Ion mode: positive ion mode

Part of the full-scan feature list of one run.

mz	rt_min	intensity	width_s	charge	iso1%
740.125	5.88	2.7e2	4	-	-
736.267	5.89	1.6e4	3	-	-
737.290	5.89	1.5e4	3	1	45
544.263	5.89	4.3e3	6	1	38
734.296	5.89	2.5e3	5	1	58
530.251	5.89	1.5e3	5	1	32
736.958	5.89	8.3e2	3	-	-
768.307	5.89	6.2e2	5	1	48
738.791	5.89	4.4e2	3	-	-
738.009	5.89	3.9e2	3	-	-
763.265	5.89	3.6e2	5	2	80
368.652	5.89	3.3e2	5	2	50
397.610	5.89	5.8e2	6	2	44
732.283	5.89	2.5e2	5	1	56
750.291	5.90	6.5e2	6	1	56
1441.612	5.90	2.8e2	3	1	81
706.300	5.91	6.0e3	4	1	44
676.290	5.91	3.8e2	4	1	45
704.287	5.91	3.2e2	5	1	56
749.268	5.91	3.1e2	3	2	81
514.257	5.92	3.4e2	4	1	30
635.277	5.93	3.1e2	3	1	40
355.118	5.97	3.3e2	3	1	20
325.105	5.97	3.1e2	4	-	-
543.213	6.09	2.7e2	4	-	-
750.328	6.23	2.3e3	4	1	44
660.295	6.24	3.1e2	5	-	-
543.210	6.26	3.8e2	3	-	-
720.318	6.27	9.6e2	4	1	42
690.305	6.32	3.4e3	4	1	43
397.043	6.32	3.9e2	3	1	17
514.256	6.33	4.2e2	3	1	35
688.293	6.33	2.4e2	4	1	63
631.279	6.33	7.4e2	4	1	40
693.285	6.35	4.0e2	3	-	-
545.226	6.40	5.0e2	3	1	31
750.330	6.46	2.5e2	3	1	50
663.271	6.63	3.4e2	4	1	37
206.066	6.67	2.7e2	3	1	18
674.312	6.76	1.3e3	4	1	40
633.259	6.84	3.1e2	4	-	-
273.075	6.89	6.8e2	4	1	23
163.038	7.10	4.2e2	4	1	14
615.285	7.11	2.6e2	5	1	44
111.019	7.39	3.0e2	11	-	-
220.170	7.47	3.7e2	5	-	-
220.081	7.53	7.6e2	5	1	15
477.230	8.19	1.9e3	12	1	36
236.096	8.30	3.0e2	10	1	14
234.092	8.31	1.5e3	10	-	-
235.099	8.31	3.6e2	10	-	-
220.170	8.59	2.6e2	12	-	-
288.290	9.03	4.7e2	22	-	-
481.671	9.08	8.6e2	22	2	51
621.279	9.73	4.5e2	26	-	-
622.284	9.73	3.8e2	27	1	40
464.678	9.73	2.6e2	27	1	32
253.218	10.05	2.5e2	24	-	-
476.281	10.39	4.5e2	26	1	30
518.329	10.46	1.1e3	21	1	32
456.680	10.99	5.3e2	31	2	53
100.508	11.02	5.2e2	540	-	-
478.298	11.19	3.3e2	32	1	32
520.345	11.25	8.7e2	19	-	-
521.348	11.27	2.7e2	18	-	-
454.297	11.86	3.9e2	29	-	-
496.343	11.92	1.6e3	29	1	30
448.258	12.24	2.5e2	12	1	26
335.256	12.26	1.5e3	37	-	-
447.252	12.27	8.4e2	37	-	-
503.174	12.27	7.4e2	38	-	-
893.507	12.27	2.6e2	33	1	49
242.958	12.28	3.1e2	38	1	8
522.361	12.28	2.5e2	23	-	-
336.263	12.29	4.4e2	36	-	-
505.172	12.31	3.4e2	37	-	-
149.024	12.38	2.9e2	27	-	-
639.287	12.43	2.6e2	25	1	43
111.019	12.58	4.4e2	57	-	-
429.242	12.65	6.2e2	36	-	-
655.284	13.29	4.1e2	21	-	-
639.288	13.39	4.2e2	24	-	-
657.295	13.49	2.5e2	30	1	37
607.262	13.61	5.9e2	17	1	41
671.293	13.96	3.8e2	16	-	-
279.232	14.05	6.1e2	14	1	26
242.958	14.08	2.5e2	49	-	-
505.189	14.10	6.2e2	49	-	-
431.256	14.11	1.0e3	61	-	-
338.278	14.12	6.2e2	60	-	-
507.187	14.14	3.0e2	48	1	32
953.457	14.16	3.9e2	47	-	-
617.425	14.17	3.8e2	14	1	43
615.411	14.17	2.7e2	15	-	-
616.417	14.17	3.2e2	13	-	-
600.422	14.18	5.5e2	9	1	44
263.238	14.18	2.8e2	41	-	-
633.421	14.19	4.1e2	14	1	51
432.262	14.20	3.0e2	60	-	-
337.269	14.21	1.9e3	62	-	-
449.268	14.21	8.4e2	61	-	-
599.419	14.21	4.8e2	14	-	-
801.486	14.21	2.9e2	17	1	53
655.282	14.37	9.8e2	12	1	40
653.268	14.39	5.6e2	12	1	53
597.453	14.52	2.8e2	2	-	-
637.271	14.53	1.2e3	11	1	42
799.472	14.53	3.2e2	9	1	54
617.425	14.58	4.1e2	11	1	42
600.422	14.61	2.7e2	11	1	62
599.417	14.62	3.7e2	11	-	-
898.540	14.63	3.5e2	52	-	-
616.419	14.63	2.5e2	17	-	-
615.414	14.63	2.4e2	21	-	-
897.536	14.66	7.2e2	52	-	-
263.741	14.67	6.9e2	8	-	-
264.081	14.67	4.9e2	9	3	49
264.263	14.67	4.9e2	11	-	-
263.084	14.68	5.4e2	9	3	56
743.446	14.69	3.1e2	11	1	50
220.167	14.70	9.2e2	11	-	-
262.727	14.71	1.1e3	10	-	-
262.639	14.71	6.6e2	10	-	-
262.229	14.71	2.4e3	10	-	-
263.252	14.71	2.0e3	13	-	-
221.176	14.71	4.2e2	11	-	-
261.246	14.71	4.0e2	11	-	-
277.244	14.72	3.0e2	11	-	-
263.632	14.74	3.8e2	9	-	-
799.469	14.76	3.1e2	9	-	-
282.276	14.82	1.4e3	12	-	-
283.284	14.82	4.0e2	11	1	17
785.490	14.83	3.9e2	9	-	-
583.439	14.85	3.6e2	9	1	42
471.251	14.90	6.9e2	59	-	-
263.240	14.92	2.4e2	9	1	25
609.275	14.93	1.7e3	8	1	41
677.205	14.97	2.5e2	10	1	53
621.222	14.98	1.3e4	8	-	-
643.265	14.98	6.3e2	14	1	41
659.243	14.99	3.0e2	12	1	51
1241.531	15.00	1.4e4	6	1	78
1263.531	15.00	6.5e2	8	1	82
1257.544	15.00	6.2e2	9	-	-
1240.540	15.00	3.5e2	10	-	-
111.019	15.00	3.3e2	24	-	-
694.296	15.00	3.1e2	10	1	46
687.274	15.01	1.1e3	9	1	40
654.275	15.01	8.1e2	10	-	-
622.254	15.02	1.4e4	8	-	-
623.283	15.02	8.3e3	10	-	-
622.864	15.02	8.1e3	8	1	15
621.863	15.02	7.4e3	7	-	-
624.072	15.02	5.4e3	7	2	70
623.565	15.02	3.6e3	7	-	-
620.266	15.02	3.2e3	12	-	-
624.276	15.02	2.5e3	9	1	49
669.264	15.02	1.5e3	10	1	49
637.274	15.02	1.3e3	10	1	42
671.279	15.02	1.2e3	10	1	39
655.284	15.02	9.5e2	10	1	40
624.784	15.02	9.4e2	7	1	44
703.271	15.02	5.1e2	11	1	44
636.268	15.02	5.0e2	10	-	-
635.262	15.02	4.3e2	11	-	-
689.288	15.02	4.1e2	10	-	-
619.261	15.02	3.5e2	9	-	-
624.376	15.02	3.2e2	5	-	-
652.265	15.02	3.0e2	11	-	-
622.002	15.03	8.4e3	8	-	-
623.037	15.03	3.5e3	6	-	-
653.269	15.04	1.7e3	10	-	-
1258.548	15.04	4.6e2	9	-	-
639.289	15.05	4.0e2	11	-	-
100.508	15.06	3.0e2	46	-	-
685.264	15.07	3.2e2	10	-	-
611.472	15.11	9.1e2	10	1	44
975.575	15.11	7.5e2	10	1	60
583.438	15.13	2.4e3	7	1	43
745.496	15.13	9.6e2	6	1	46
794.527	15.13	2.7e2	6	1	46
785.489	15.14	2.4e3	6	1	47
801.467	15.14	6.9e2	7	1	52
780.534	15.14	3.8e2	5	1	54
727.487	15.14	3.5e2	6	1	48
687.301	15.16	3.4e2	5	1	43
829.517	15.18	4.8e2	7	1	47
830.517	15.18	2.6e2	7	1	40
669.296	15.21	1.1e3	7	1	43
589.244	15.21	4.4e3	8	1	46
653.253	15.22	2.5e2	7	1	45
973.560	15.23	3.0e2	9	-	-
671.288	15.23	2.7e2	8	-	-
591.257	15.24	7.2e2	10	-	-
627.287	15.25	5.6e2	7	1	42
643.276	15.25	3.1e2	9	1	41
599.432	15.25	2.7e2	6	1	52
1213.553	15.25	2.6e2	6	1	70
637.265	15.25	2.5e2	9	-	-
783.476	15.26	8.3e2	7	1	49
